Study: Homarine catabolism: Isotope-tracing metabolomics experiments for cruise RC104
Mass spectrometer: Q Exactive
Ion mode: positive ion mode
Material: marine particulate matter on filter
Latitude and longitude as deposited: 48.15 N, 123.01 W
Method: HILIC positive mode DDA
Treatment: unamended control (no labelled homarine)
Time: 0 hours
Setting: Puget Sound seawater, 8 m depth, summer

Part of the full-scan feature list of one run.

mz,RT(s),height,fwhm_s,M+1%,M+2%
291.144,107,1.5e4,12,-,-
382.222,107,1.4e4,31,-,-
291.122,107,1.3e4,20,-,-
343.136,107,1.3e4,17,-,-
123.117,107,1.2e4,52,-,-
254.159,107,9.1e3,30,-,-
115.076,107,9.0e3,23,-,-
281.174,107,8.9e3,23,-,-
389.193,107,8.6e3,21,-,-
331.247,107,8.3e3,23,-,-
268.154,107,7.7e3,42,-,-
219.138,107,7.6e3,19,-,-
141.091,107,6.8e3,14,-,-
196.170,108,4.0e4,30,-,-
370.258,108,3.7e4,28,19,-
398.290,108,2.6e4,27,-,-
246.243,108,2.4e4,33,-,-
109.101,108,1.8e4,58,-,-
371.183,108,1.6e4,24,-,-
303.144,108,1.4e4,17,-,-
375.214,108,1.2e4,22,-,-
211.133,108,1.1e4,34,-,-
73.065,108,9.8e3,25,-,-
181.122,108,9.8e3,43,-,-
209.117,108,8.5e3,33,-,-
193.122,108,8.4e3,40,-,-
163.112,108,7.7e3,27,-,-
524.234,108,6.6e3,8,-,-
358.222,108,6.5e3,17,-,-
370.222,108,6.1e3,18,-,-
193.143,110,3.9e4,22,-,-
210.170,110,3.1e4,19,-,-
135.102,110,3.1e4,28,-,-
482.259,110,9.8e3,12,-,-
347.185,110,8.9e3,27,-,-
314.217,110,8.9e3,19,-,-
233.154,110,8.1e3,27,-,-
311.170,110,7.3e3,10,-,-
340.233,110,6.5e3,9,-,-
394.207,111,2.3e4,27,-,-
171.138,111,2.2e4,25,-,-
422.238,111,1.7e4,24,-,-
342.227,111,1.6e4,34,-,-
468.244,111,1.5e4,37,-,-
272.185,111,1.4e4,40,-,-
221.170,111,1.3e4,46,-,-
158.117,111,1.3e4,42,-,-
194.154,111,1.1e4,33,-,-
223.133,111,9.9e3,33,-,-
314.196,111,9.6e3,28,-,-
390.175,111,9.4e3,14,-,-
207.138,111,8.9e3,26,-,-
239.128,111,7.1e3,28,-,-
494.259,111,6.5e3,12,-,-
279.170,113,3.9e4,22,-,-
294.154,113,1.7e4,18,-,-
532.296,113,1.5e4,24,-,-
140.107,113,1.2e4,40,-,-
312.201,113,1.1e4,19,-,-
398.217,113,8.1e3,22,-,-
215.175,114,2.3e4,19,-,-
143.107,114,1.3e4,26,-,-
169.122,114,1.2e4,28,-,-
354.227,114,8.2e3,28,-,-
438.248,114,6.9e3,15,-,-
184.170,116,3.5e4,34,-,-
215.088,116,1.2e4,12,-,-
327.201,116,8.1e3,11,-,-
288.180,116,7.6e3,27,-,-
380.158,116,7.1e3,8,-,-
396.238,116,6.6e3,7,-,-
283.175,117,2.6e4,15,-,-
223.117,117,1.9e4,9,-,-
200.164,117,8.0e3,34,-,-
454.228,117,7.9e3,12,-,-
215.128,117,7.4e3,19,-,-
280.174,117,7.3e3,13,-,-
187.144,117,7.3e3,12,-,-
262.237,117,6.3e3,16,-,-
101.108,117,6.0e3,12,-,-
172.133,119,1.6e4,37,-,-
209.138,119,1.2e4,16,-,-
121.101,119,1.2e4,55,-,-
157.142,119,1.1e4,27,-,-
440.212,119,1.0e4,10,-,-
280.139,119,9.6e3,16,-,-
151.112,119,8.8e3,37,-,-
356.206,119,8.0e3,28,-,-
286.165,119,7.5e3,15,-,-
179.128,119,7.4e3,19,-,-
272.149,119,7.2e3,19,-,-
83.056,120,1.8e4,36,-,-
376.196,120,1.1e4,21,-,-
260.185,120,1.1e4,32,-,-
316.223,120,1.0e4,16,-,-
348.201,120,9.4e3,18,-,-
329.243,120,9.0e3,10,-,-
372.274,120,8.3e3,56,-,-
225.109,120,7.4e3,18,-,-
237.196,120,6.2e3,12,-,-
334.186,121,2.0e4,16,-,-
348.165,121,1.3e4,19,-,-
93.070,121,1.3e4,50,-,-
109.065,121,1.2e4,57,-,-
215.088,121,8.7e3,15,-,-
143.070,121,8.5e3,12,-,-
180.175,121,7.7e3,7,-,-
258.279,121,6.3e3,13,-,-
185.117,123,3.4e4,23,-,-
248.185,123,2.6e4,23,-,-
149.096,123,1.7e4,41,-,-
229.191,123,1.7e4,31,-,-
95.050,123,1.6e4,69,-,-
220.154,123,1.5e4,22,-,-
271.117,123,1.4e4,16,-,-
123.081,123,1.3e4,37,-,-
117.102,124,2.2e4,25,-,-
152.128,124,1.9e4,23,-,-
442.228,124,1.8e4,18,-,-
366.175,124,1.7e4,16,-,-
679.511,124,1.4e4,28,-,-
216.096,124,9.7e3,16,-,-
170.154,124,7.7e3,16,-,-
428.264,124,7.7e3,31,-,-
112.051,124,7.6e3,26,-,-
302.159,124,6.9e3,10,-,-
330.242,124,6.7e3,10,-,-
174.149,126,1.1e4,25,-,-
139.112,126,1.1e4,37,-,-
284.206,126,9.5e3,15,-,-
300.180,126,8.9e3,30,-,-
382.207,126,8.6e3,36,-,-
153.102,126,8.4e3,25,-,-
168.110,126,7.4e3,15,-,-
164.107,126,7.3e3,17,-,-
242.158,126,6.2e3,9,-,-
83.066,128,2.1e4,30,-,-
107.086,128,1.8e4,57,-,-
470.370,128,1.6e4,22,-,-
219.215,128,1.3e4,25,-,-
85.065,128,1.2e4,33,-,-
165.112,128,1.1e4,31,-,-
151.086,128,1.1e4,78,-,-
346.222,128,9.6e3,43,-,-
101.071,128,8.6e3,16,-,-
428.275,128,7.6e3,23,-,-
275.175,128,6.8e3,31,-,-
191.091,128,6.3e3,13,-,-
263.142,129,4.1e4,18,-,-
265.154,129,3.7e4,19,-,-
442.258,129,2.0e4,19,-,-
152.107,129,9.7e3,36,-,-
213.146,129,9.6e3,25,-,-
182.139,129,9.1e3,10,-,-
186.185,129,6.5e3,16,-,-
219.057,130,3.9e4,13,-,-
107.071,130,2.9e4,23,-,-
394.170,130,2.0e4,13,-,-
147.113,130,9.7e3,9,-,-
265.164,130,9.5e3,7,-,-
125.096,130,9.3e3,56,-,-
176.128,130,8.0e3,15,-,-
430.228,130,7.9e3,9,-,-
139.050,130,7.8e3,12,-,-
234.133,130,6.9e3,19,-,-
203.933,130,5.9e3,9,-,-
217.104,132,4.3e4,16,-,-
230.175,132,2.5e4,12,-,-
306.191,132,1.1e4,22,-,-
126.091,132,9.1e3,26,-,-
192.944,132,9.0e3,18,-,-
110.097,132,8.5e3,10,-,-
120.972,132,8.3e3,31,-,-
216.066,132,6.4e3,12,-,-
131.118,132,6.0e3,12,-,-
212.164,133,2.9e4,12,-,-
566.427,133,1.6e4,28,56,-
520.355,133,1.3e4,32,-,-
191.139,133,1.1e4,10,-,-
275.233,133,1.1e4,10,-,-
243.170,133,8.8e3,31,-,-
323.170,133,8.3e3,15,-,-
253.152,133,8.1e3,10,-,-
227.154,133,7.8e3,15,-,-
400.244,133,6.3e3,23,-,-
170.117,135,1.6e4,51,-,-
246.170,135,1.5e4,16,-,-
186.149,135,1.5e4,30,-,-
320.243,135,1.2e4,19,-,-
422.202,135,9.5e3,23,-,-
216.096,135,7.1e3,7,-,-
282.154,136,3.1e4,19,-,-
283.138,136,2.1e4,11,-,-
386.202,136,1.9e4,9,-,-
101.083,136,1.1e4,35,-,-
396.801,136,1.1e4,31,-,-
247.209,136,1.0e4,15,-,-
204.185,136,7.6e3,9,-,-
141.066,136,7.0e3,10,-,-
147.959,136,7.0e3,26,-,-
329.120,138,2.3e4,9,-,-
332.218,138,1.9e4,11,-,-
128.107,138,1.1e4,59,-,-
318.181,138,1.0e4,11,-,-
341.262,138,9.5e3,19,-,-
171.101,138,9.5e3,31,-,-
336.191,138,7.7e3,15,-,-
133.076,138,7.6e3,23,-,-
368.191,138,7.5e3,14,-,-
475.297,138,6.8e3,13,-,-
708.511,138,6.5e3,9,-,-
302.207,139,3.4e4,13,-,-
339.164,139,1.4e4,6,-,-
111.081,139,1.1e4,59,-,-
159.149,139,9.8e3,7,-,-
155.118,139,9.5e3,29,-,-
281.098,139,7.9e3,7,-,-
249.126,140,2.9e4,9,-,-
155.106,140,2.5e4,14,-,-
351.216,140,2.1e4,10,-,-
290.196,140,1.4e4,10,-,-
288.144,140,1.4e4,17,-,-
317.149,140,1.1e4,6,-,-
257.101,140,1.1e4,13,-,-
137.096,140,1.0e4,19,-,-
219.123,142,4.2e4,6,-,-
285.228,142,3.3e4,14,-,-
199.040,142,3.3e4,6,-,-
272.233,142,3.2e4,11,-,-
275.112,142,2.8e4,6,-,-
209.165,142,2.3e4,13,-,-
269.099,142,2.2e4,6,-,-
183.101,142,2.1e4,14,-,-
97.065,142,2.1e4,8,-,-
236.149,142,1.9e4,11,-,-
329.149,142,1.8e4,7,-,-
373.244,142,1.6e4,17,-,-
320.163,142,1.6e4,6,-,-
247.117,142,1.3e4,11,-,-
231.086,142,1.3e4,10,-,-
228.172,142,1.0e4,10,-,-
187.144,142,9.8e3,19,-,-
171.065,142,9.2e3,7,-,-
414.285,142,9.0e3,16,-,-
382.222,142,9.0e3,14,-,-
403.255,142,8.9e3,7,-,-
170.154,142,7.9e3,14,-,-
276.144,142,7.6e3,7,-,-
84.081,142,6.7e3,48,-,-
426.197,143,4.0e4,4,-,-
211.096,143,3.8e4,7,-,-
120.081,143,3.2e4,7,-,-
245.138,143,3.1e4,6,-,-
450.285,143,3.0e4,7,-,-
229.154,143,3.0e4,6,-,-
478.316,143,2.9e4,6,-,-
169.086,143,2.8e4,7,-,-
382.170,143,2.8e4,6,-,-
232.154,143,2.7e4,9,-,-
368.243,143,2.7e4,10,-,-
95.086,143,2.7e4,16,-,-
310.149,143,2.4e4,7,-,-
359.228,143,2.4e4,7,-,-
294.154,143,2.3e4,6,-,-
196.154,143,2.3e4,7,-,-
153.054,143,2.3e4,6,-,-
188.128,143,2.1e4,7,-,-
180.102,143,2.0e4,11,-,-
392.243,143,2.0e4,9,-,-
318.202,143,1.9e4,7,-,-
370.170,143,1.9e4,6,-,-
326.181,143,1.9e4,7,-,-
288.191,143,1.9e4,8,-,-
211.108,143,1.8e4,7,-,-
218.138,143,1.8e4,8,-,-
244.154,143,1.8e4,9,-,-
274.128,143,1.6e4,8,-,-
181.026,143,1.6e4,22,-,-
430.266,143,1.4e4,6,-,-
366.227,143,1.4e4,7,-,-
222.133,143,1.4e4,7,-,-
322.186,143,1.3e4,8,-,-
290.207,143,1.3e4,6,-,-
262.165,143,1.3e4,16,-,-
199.096,143,1.2e4,11,-,-
165.091,143,1.2e4,30,-,-
274.165,143,1.2e4,14,-,-
416.228,143,1.2e4,6,-,-
290.159,143,1.2e4,51,-,-
185.081,143,1.1e4,7,-,-
548.271,143,1.1e4,6,-,-
306.181,143,1.1e4,10,-,-
212.128,143,1.1e4,21,-,-
144.102,143,1.0e4,64,-,-
366.202,143,1.0e4,14,-,-
111.044,143,1.0e4,12,-,-
460.276,143,1.0e4,6,-,-
258.170,143,1.0e4,9,-,-
316.175,143,1.0e4,39,-,-
136.076,143,9.9e3,23,-,-
139.075,143,9.6e3,13,-,-
318.154,143,9.4e3,16,-,-
173.117,143,9.4e3,16,-,-
426.248,143,9.3e3,10,-,-
198.052,143,9.2e3,19,-,-
83.049,143,8.8e3,10,-,-
245.149,143,8.8e3,25,-,-
316.284,143,8.7e3,13,-,-
254.160,143,8.0e3,31,-,-
204.123,145,3.6e4,6,-,-
173.081,145,3.3e4,4,-,-
126.055,145,2.6e4,17,-,-
152.070,145,2.3e4,12,-,-
166.086,145,2.3e4,10,-,-
314.180,145,2.3e4,7,-,-
358.207,145,1.9e4,11,-,-
278.159,145,1.8e4,9,-,-
123.081,145,1.8e4,9,-,-
184.133,145,1.7e4,7,-,-
154.086,145,1.6e4,25,-,-
139.095,145,1.6e4,23,-,-
173.128,145,1.6e4,6,-,-
246.133,145,1.6e4,14,-,-
228.123,145,1.5e4,12,-,-
211.144,145,1.5e4,6,-,-
233.149,145,1.4e4,7,-,-
186.112,145,1.4e4,9,-,-
86.097,145,1.3e4,13,-,-
156.102,145,1.2e4,39,-,-
200.128,145,1.2e4,17,-,-
202.107,145,1.2e4,17,-,-
163.075,145,1.1e4,19,-,-
198.112,145,1.0e4,36,-,-
166.123,145,9.8e3,8,-,-
386.253,145,9.7e3,45,-,-
218.102,145,9.5e3,12,-,-
112.076,145,9.2e3,76,-,-
147.080,145,6.8e3,33,-,-
312.201,146,3.9e4,6,-,-
206.139,146,2.9e4,9,-,-
142.086,146,1.4e4,36,-,-
372.249,146,1.4e4,4,-,-
129.102,146,1.2e4,25,-,-
82.066,146,9.1e3,18,-,-
281.149,146,6.5e3,7,-,-
180.044,148,1.9e4,39,-,-
84.058,149,3.1e4,65,-,-
124.041,149,2.9e4,23,-,-
209.052,149,1.9e4,20,-,-
396.394,149,1.5e4,7,-,-
354.336,149,1.4e4,7,-,-
226.210,149,1.1e4,6,-,-
330.263,149,1.0e4,29,-,-
174.185,149,9.5e3,32,-,-
153.051,149,9.4e3,12,-,-
237.196,149,9.1e3,18,-,-
170.129,149,9.0e3,71,-,-
202.216,149,8.8e3,22,-,-
246.243,149,7.8e3,16,-,-
60.058,149,7.2e3,52,-,-
104.107,149,7.2e3,83,-,-
131.162,149,7.0e3,10,-,-
222.112,149,6.6e3,16,-,-
148.097,149,6.4e3,12,-,-
140.021,149,6.3e3,25,-,-
156.113,149,5.8e3,18,-,-
144.927,150,3.8e4,174,-,-
165.068,150,3.4e4,36,-,-
162.984,150,8.0e3,28,-,-
258.116,150,7.9e3,22,-,-
111.064,150,6.7e3,13,-,-
186.221,150,6.1e3,21,-,-
298.096,152,2.5e4,28,-,-
120.972,152,1.6e4,40,-,-
186.944,152,1.5e4,40,-,-
87.045,152,8.6e3,52,-,-
137.984,152,8.6e3,47,-,-
215.089,152,8.2e3,7,-,-
204.187,152,6.9e3,10,-,-
318.112,152,6.8e3,57,-,-
234.133,152,5.9e3,18,-,-
113.071,153,8.1e3,54,-,-
162.907,155,1.8e4,221,-,-
215.088,155,1.1e4,12,-,-
212.033,155,8.7e3,75,-,-
207.059,155,8.5e3,18,-,-
274.057,155,7.8e3,26,-,-
231.929,155,7.3e3,28,-,-
192.123,155,7.1e3,75,-,-
166.046,156,1.8e4,57,-,-
142.052,156,1.0e4,50,-,-
275.091,156,8.0e3,48,-,-
228.144,158,1.2e4,45,-,-
225.159,158,9.2e3,28,-,-
175.096,162,2.3e4,52,-,-
168.946,162,8.4e3,166,-,-
213.094,162,7.1e3,28,-,-
238.180,162,6.1e3,35,-,-
256.059,164,9.2e3,34,-,-
163.033,165,7.7e3,50,-,-
